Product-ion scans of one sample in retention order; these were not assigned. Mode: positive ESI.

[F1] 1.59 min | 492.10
81.0451 3
84.0813 3
184.0867 3
186.1023 14
212.0819 3
214.0969 14
242.0925 10
286.0823 4
314.0770 69
492.1031 100

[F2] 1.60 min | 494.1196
65.8955 10
186.1022 8
214.0968 11
242.0927 5
270.0875 15
271.0953 14
286.0829 5
314.0768 61
315.0847 73
494.1193 100

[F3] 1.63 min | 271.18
70.0658 37
86.0968 2
97.0762 2
112.0872 14
158.0925 2
225.1718 3
228.1706 8
243.0764 4
254.1499 2
271.1763 100

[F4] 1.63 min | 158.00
78.9977 15
97.0080 52
106.9923 30
125.0027 100
139.0182 6
158.0027 2

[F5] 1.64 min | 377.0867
151.0389 40
179.0338 34
181.0495 23
197.0443 100
359.0756 12

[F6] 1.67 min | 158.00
78.9976 15
97.0081 52
106.9923 27
125.0027 100
139.0185 3
158.0031 2

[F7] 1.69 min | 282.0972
86.0607 3
151.0387 5
179.0338 39
194.0446 3
196.0602 14
208.0603 32
236.0916 22
264.0864 100
267.9996 4
282.0968 34

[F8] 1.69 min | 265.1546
55.0551 9
72.0815 100
120.0809 13
166.0861 14
265.1558 8

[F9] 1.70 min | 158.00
78.9976 15
97.0080 50
106.9923 29
125.0027 100
139.0184 4
148.0182 2
158.0030 2

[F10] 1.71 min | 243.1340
69.0707 6
84.0450 61
86.0970 90
121.0650 4
129.0660 20
141.0657 7
170.0969 4
197.1284 100
225.1232 64
243.1333 6

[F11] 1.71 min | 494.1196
82.0532 7
186.1027 5
214.0970 5
254.0928 4
270.0869 20
271.0948 21
314.0767 12
315.0847 100
316.0930 6
494.1190 79

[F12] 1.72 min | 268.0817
136.0618 13
151.0389 9
179.0338 31
222.0759 100
268.0810 19

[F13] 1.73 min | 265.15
55.0551 7
72.0815 100
120.0809 12
166.0864 12

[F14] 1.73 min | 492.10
184.0862 4
186.1030 10
212.0832 3
214.0976 17
242.0931 8
285.0750 3
286.0818 3
314.0769 75
474.2480 3
492.1040 100

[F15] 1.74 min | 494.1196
65.8959 5
82.0533 7
186.1025 5
270.0871 18
271.0948 22
272.1031 4
314.0759 13
315.0844 100
316.0912 6
494.1184 81

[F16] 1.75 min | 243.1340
56.0503 3
69.0705 10
84.0450 85
86.0970 92
129.0659 25
132.1019 40
169.1334 3
197.1283 100
225.1233 6
243.1335 15

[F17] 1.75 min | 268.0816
136.0618 16
137.0596 6
151.0389 9
179.0337 28
222.0759 100
250.0711 2
268.0809 21

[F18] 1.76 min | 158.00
78.9976 15
97.0080 49
106.9923 28
125.0026 100
139.0181 4
148.0184 2
158.0026 3

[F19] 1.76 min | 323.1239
70.0658 16
82.0656 4
84.0814 100
130.0863 6
151.0392 5
179.0336 6
196.0603 24
261.1232 16
305.1133 6
323.1234 73

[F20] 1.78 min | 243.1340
56.0502 2
65.8941 2
69.0706 10
84.0450 79
86.0970 86
129.0659 26
132.1019 42
197.1283 100
225.1237 5
243.1339 19

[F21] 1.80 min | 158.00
78.9976 15
97.0080 51
106.9923 29
125.0026 100
139.0182 5
158.0032 2

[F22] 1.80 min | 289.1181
168.0807 18
170.0962 57
180.0807 19
182.0959 8
188.0704 7
210.0912 10
216.1018 100
226.0862 9
272.0915 53
289.1180 62

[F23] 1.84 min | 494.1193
70.0657 3
186.1026 8
214.0981 8
242.0924 3
270.0875 14
271.0944 14
286.0821 3
314.0767 53
315.0844 74
494.1186 100

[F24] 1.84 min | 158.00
78.9976 14
97.0080 51
106.9923 28
125.0026 100
139.0181 5
148.0185 3
158.0029 3

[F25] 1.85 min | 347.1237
66.0448 3
124.0756 5
134.0600 53
136.0757 4
152.0705 63
179.0334 7
196.0603 22
208.0603 9
329.1140 4
347.1235 100

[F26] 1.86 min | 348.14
120.0809 75
134.0600 9
135.0635 11
137.0596 31
152.0705 13
153.0739 12
165.0545 30
166.0861 100
196.0597 5
330.1313 5

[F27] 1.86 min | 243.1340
56.0503 3
84.0450 84
86.0970 100
129.0659 7
132.1019 74
141.0657 6
197.1283 72
225.1232 5
243.1337 24

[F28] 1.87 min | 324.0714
84.0450 42
85.0290 10
102.0553 19
111.0447 5
139.0388 8
194.0448 29
195.0287 93
232.0600 11
278.0658 49
324.0712 100

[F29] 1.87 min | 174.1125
86.0970 100
118.0654 2
128.1070 27
132.1019 30

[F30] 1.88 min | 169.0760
67.0550 3
95.0495 3
109.0651 2
151.0389 100
169.0758 77

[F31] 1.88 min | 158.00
78.9976 14
84.0813 16
86.0970 4
97.0080 47
106.9923 29
125.0026 100
130.0652 2
139.0181 4
148.0183 3
158.0027 3

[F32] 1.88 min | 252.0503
111.0443 3
122.0605 3
139.0390 5
150.0547 7
178.0498 9
195.0287 100
206.0446 12
224.0554 9
252.0500 83

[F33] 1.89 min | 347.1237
72.0814 8
124.0755 5
134.0600 46
152.0705 68
179.0336 5
194.0456 5
196.0607 18
208.0609 7
329.1142 3
347.1234 100

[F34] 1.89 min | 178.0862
58.0659 13
88.0220 6
91.0547 25
118.0653 6
119.0493 30
132.0444 15
132.0807 23
142.0650 7
160.0756 100
178.0865 21

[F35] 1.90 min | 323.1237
56.0502 2
70.0658 12
84.0813 15
194.0435 1
196.0605 2
246.0998 2
247.1069 3
277.1171 4
292.1035 2
323.1234 100

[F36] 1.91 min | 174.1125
86.0970 100
118.0654 4
128.1070 24
132.0811 3
132.1018 29
146.0598 2

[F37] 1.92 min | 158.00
78.9976 16
84.0813 3
97.0080 52
106.9923 30
125.0026 100
130.0652 4
139.0179 5
158.0027 3

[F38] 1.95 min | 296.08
151.0388 7
162.0546 7
179.0339 8
195.0290 12
207.0532 8
208.0604 31
234.0755 9
250.0709 100
252.0508 9
296.0764 81

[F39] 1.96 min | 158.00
78.9977 14
97.0081 48
106.9923 27
125.0027 100
130.0652 5
139.0182 4
148.0182 3
158.0027 3

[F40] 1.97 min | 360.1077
72.0815 11
86.0970 9
107.0495 9
121.0651 10
151.0390 9
179.0338 15
194.0447 7
229.1180 8
314.1021 100
360.1082 43

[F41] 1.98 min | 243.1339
84.0450 79
86.0970 100
129.0661 5
132.1019 66
141.0656 6
195.0914 10
197.1284 74
215.0818 5
225.1232 5
243.1339 17

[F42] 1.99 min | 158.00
78.9976 15
97.0080 47
106.9922 27
125.0026 100
130.0651 7
139.0179 4
148.0186 2
158.0028 3

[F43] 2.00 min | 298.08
73.0476 35
74.0469 7
91.0579 56
92.0568 6
226.0432 22
228.0211 6
266.9988 7
267.9989 100
282.0509 36
284.0305 69

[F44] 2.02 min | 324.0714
84.0450 42
85.0291 11
102.0552 17
166.0497 7
186.0549 6
194.0447 23
195.0287 78
232.0602 8
278.0659 35
324.0708 100

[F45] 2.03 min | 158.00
78.9976 13
97.0080 46
106.9922 28
125.0026 100
130.0651 5
139.0181 5
158.0027 2

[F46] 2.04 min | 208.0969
103.0546 3
120.0810 100
162.0912 13
166.0862 27
184.9695 3

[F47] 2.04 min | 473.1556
70.0657 7
84.0813 2
153.0545 4
181.0493 53
247.1078 8
248.1153 2
293.1129 100
473.1552 86

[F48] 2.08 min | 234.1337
55.0550 4
83.0498 9
89.0602 3
101.0601 5
111.0443 18
129.0547 5
155.0701 20
173.0807 31
199.0964 5
217.1069 100

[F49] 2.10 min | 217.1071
55.0551 17
83.0498 34
89.0602 14
101.0601 13
111.0444 67
129.0547 13
155.0702 86
173.0808 100
199.0963 13
217.1070 95

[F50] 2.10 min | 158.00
78.9977 16
97.0081 51
106.9923 30
125.0027 100
130.0651 5
139.0183 5
158.0030 3

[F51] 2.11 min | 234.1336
55.0550 6
83.0497 8
89.0603 4
101.0601 6
111.0444 18
129.0547 5
155.0702 21
173.0808 33
199.0962 4
217.1069 100

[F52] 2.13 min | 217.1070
55.0550 21
83.0497 36
89.0602 16
101.0601 18
111.0443 64
129.0546 17
155.0701 90
173.0808 100
199.0970 11
217.1070 97

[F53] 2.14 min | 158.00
78.9976 14
97.0080 49
106.9923 28
125.0027 100
130.0651 4
139.0181 4
148.0185 2
158.0025 3

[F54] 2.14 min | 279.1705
86.0970 100
103.0547 3
120.0809 64
149.0232 25
166.0860 12
233.1649 3
279.1707 17

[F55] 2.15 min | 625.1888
120.0812 5
136.0617 14
152.0566 100
153.0408 7
195.0280 4
268.1026 9
284.0991 9
296.0915 16
342.0968 15
625.1836 5

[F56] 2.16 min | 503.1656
70.0658 8
151.0389 50
179.0337 42
211.0604 21
247.1070 8
292.1050 13
293.0769 24
293.1129 82
307.1275 3
503.1697 100

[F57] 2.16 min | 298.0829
66.0873 21
66.0911 15
73.0473 33
91.0579 60
225.0423 19
226.0435 31
266.9991 19
267.9991 100
282.0513 53
284.0300 95

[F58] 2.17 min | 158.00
78.9976 14
97.0080 48
106.9922 27
125.0026 100
130.0651 4
139.0179 4
148.0181 2
158.0027 2

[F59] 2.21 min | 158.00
78.9976 16
97.0080 50
106.9922 28
125.0026 100
130.0651 5
139.0180 4
158.0028 3

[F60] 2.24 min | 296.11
72.0814 4
151.0387 6
179.0336 18
194.0443 3
196.0602 8
208.0602 5
250.1070 100
296.1126 20

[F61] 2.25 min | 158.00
78.9976 14
97.0080 49
106.9923 29
125.0026 100
130.0651 5
139.0182 4
148.0182 2
158.0028 3

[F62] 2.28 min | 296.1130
72.0815 4
151.0388 5
179.0337 18
194.0449 2
196.0602 8
208.0603 5
250.1070 100
296.1126 23

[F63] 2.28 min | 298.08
73.0475 35
91.0579 51
195.0289 20
226.0430 23
252.1116 44
266.0659 60
266.9994 17
267.9989 100
282.0510 43
284.0303 58

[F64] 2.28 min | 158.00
78.9976 16
97.0080 51
106.9922 29
125.0026 100
130.0651 4
139.0179 4
148.0177 2
158.0028 3

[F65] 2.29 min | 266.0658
139.0391 6
166.0497 4
178.0498 9
179.0334 3
194.0450 13
195.0286 58
220.0612 13
222.0748 2
238.0711 32
266.0658 100

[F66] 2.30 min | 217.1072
55.0550 19
83.0497 30
89.0603 17
101.0600 18
111.0443 64
129.0547 20
155.0701 86
173.0807 94
199.0964 15
217.1065 100

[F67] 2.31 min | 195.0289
55.0551 2
65.0393 4
83.0497 2
93.0339 3
111.0443 18
135.0443 1
136.0472 1
139.0389 11
167.0336 3
195.0287 100

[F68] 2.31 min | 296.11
66.9637 3
72.0813 5
136.0393 3
151.0388 4
179.0336 17
196.0605 7
208.0606 4
250.1071 100
296.1120 19

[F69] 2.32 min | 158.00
78.9976 14
97.0080 52
106.9923 27
125.0026 100
130.0650 4
139.0182 4
148.0185 3
158.0025 2

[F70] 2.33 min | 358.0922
86.0969 16
91.0544 12
95.0496 13
119.0493 19
123.0442 21
136.0757 18
194.0447 45
195.0284 10
312.0864 65
358.0919 100

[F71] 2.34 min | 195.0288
55.0549 1
65.0392 3
83.0497 2
93.0340 3
111.0443 17
121.1013 1
136.0471 2
139.0389 12
167.0342 2
195.0287 100

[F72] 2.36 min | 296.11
72.0814 3
151.0389 4
179.0337 12
182.0448 4
194.0446 8
196.0602 4
208.0605 4
250.1071 100
296.1131 18

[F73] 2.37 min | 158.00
78.9976 16
97.0080 50
106.9922 27
125.0026 100
130.0653 3
139.0181 4
148.0184 3
158.0029 3

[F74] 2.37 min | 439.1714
70.0658 11
179.0334 35
196.0605 19
208.0613 23
234.0759 100
264.1223 50
280.0815 73
292.1182 36
308.0758 59
439.1739 50

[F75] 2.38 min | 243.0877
67.0923 1
130.0650 2
145.0759 4
157.0635 1
170.0710 4
172.0867 23
198.0659 12
200.0822 2
216.0766 12
243.0874 100

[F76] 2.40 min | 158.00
78.9976 13
97.0080 48
106.9923 27
125.0026 100
130.0650 3
139.0181 5
148.0185 2
158.0026 3

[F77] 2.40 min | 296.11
165.0176 10
165.0906 4
179.0332 7
194.0445 19
208.0602 9
250.1070 100
278.1032 3
296.1142 22

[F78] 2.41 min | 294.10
72.0815 66
120.0811 6
139.0387 4
194.0446 15
195.0288 71
202.0849 9
230.0801 5
248.0918 40
266.1022 68
294.0970 100

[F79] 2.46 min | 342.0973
79.0549 5
103.0546 12
120.0809 24
194.0447 4
195.0287 25
222.0911 5
268.0964 7
296.0916 100
314.1021 10
342.0970 46

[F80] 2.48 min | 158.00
78.9977 14
97.0081 49
106.9923 27
125.0027 100
139.0181 4
148.0186 2

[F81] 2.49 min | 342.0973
79.0548 4
103.0546 12
120.0809 23
139.0388 4
194.0448 4
195.0287 22
268.0965 5
296.0916 100
314.1021 10
342.0971 42

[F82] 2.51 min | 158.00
78.9977 14
97.0081 50
106.9923 29
125.0027 100
139.0181 4
148.0185 3
158.0028 2

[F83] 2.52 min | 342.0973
103.0546 11
120.0810 25
139.0391 4
194.0445 4
195.0287 22
222.0912 4
268.0966 6
296.0916 100
314.1021 9
342.0971 39

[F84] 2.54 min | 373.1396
103.0547 2
105.0702 9
178.0501 4
193.0609 5
208.0605 8
295.1082 13
297.1235 7
332.1108 5
341.1129 16
373.1393 100

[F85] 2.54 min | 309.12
86.0971 20
180.0375 22
195.0287 21
196.0326 26
196.0597 19
197.0637 17
253.0536 60
263.1115 67
281.1214 32
309.1161 100

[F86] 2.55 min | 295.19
72.0814 17
73.0847 6
91.0576 4
195.0284 7
195.0464 2
196.0318 9
225.0422 11
249.0955 2
267.1056 12
295.1875 100

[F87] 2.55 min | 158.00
78.9977 15
97.0081 50
106.9923 26
125.0027 100
139.0181 4
148.0184 3
158.0028 3

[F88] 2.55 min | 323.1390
91.0547 22
105.0704 17
130.0652 23
132.0810 100
178.0862 60
220.1120 76
277.1336 28
300.0620 12
305.1286 36
323.1400 80

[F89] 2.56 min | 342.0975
79.0549 4
86.0969 4
103.0546 11
120.0810 24
139.0389 4
195.0287 24
268.0979 6
296.0917 100
314.1013 11
342.0971 36

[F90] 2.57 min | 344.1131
67.0550 2
91.0548 11
95.0497 2
105.0703 8
120.0810 7
151.0390 14
179.0338 24
298.1072 100
344.1127 33

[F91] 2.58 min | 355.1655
123.0808 10
144.0808 100
146.0601 14
151.0754 85
188.0707 38
205.0974 40
217.0972 84
264.1227 11
338.1408 8
355.1649 8

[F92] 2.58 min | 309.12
86.0970 17
179.0338 14
180.0367 17
196.0325 15
197.0639 20
207.0489 23
253.0538 44
263.1117 100
281.1216 19
309.1163 75

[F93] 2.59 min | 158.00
78.9977 15
97.0081 51
106.9924 29
125.0028 100
139.0183 4
148.0185 3
158.0028 3

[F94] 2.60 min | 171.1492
55.0552 11
69.0705 4
72.0452 60
83.0862 17
89.0716 65
97.0080 5
126.9556 5
144.9662 5
148.0183 7
171.1493 100

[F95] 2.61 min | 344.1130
91.0548 9
105.0704 7
120.0811 5
151.0390 11
179.0340 19
298.1074 100
344.1129 36

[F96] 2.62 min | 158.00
78.9977 15
97.0081 48
106.9923 30
125.0027 100
139.0181 4
148.0185 2
158.0030 2

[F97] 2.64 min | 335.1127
169.0648 12
181.0495 14
197.0594 19
215.0699 18
223.0596 15
261.0757 100
267.0492 12
279.0860 43
317.1018 20
335.1120 16

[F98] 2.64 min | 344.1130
67.0551 2
91.0548 9
95.0498 2
105.0703 7
120.0809 6
151.0389 11
179.0338 18
298.1073 100
344.1128 34

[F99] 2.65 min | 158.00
78.9976 16
97.0081 50
102.0918 2
106.9923 28
125.0027 100
139.0180 4
148.0182 3
158.0028 3

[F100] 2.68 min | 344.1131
91.0548 10
105.0703 6
120.0809 6
151.0390 9
179.0339 19
298.1072 100
344.1126 36

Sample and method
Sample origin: Epicoccum nigrum
Acquired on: Q Exactive Plus
Preparation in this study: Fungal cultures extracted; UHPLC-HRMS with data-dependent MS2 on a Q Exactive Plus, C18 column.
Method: UHPLC-HRMS ddMS2 C18 Q Exactive Plus
Study: environmental fungi dataset 01
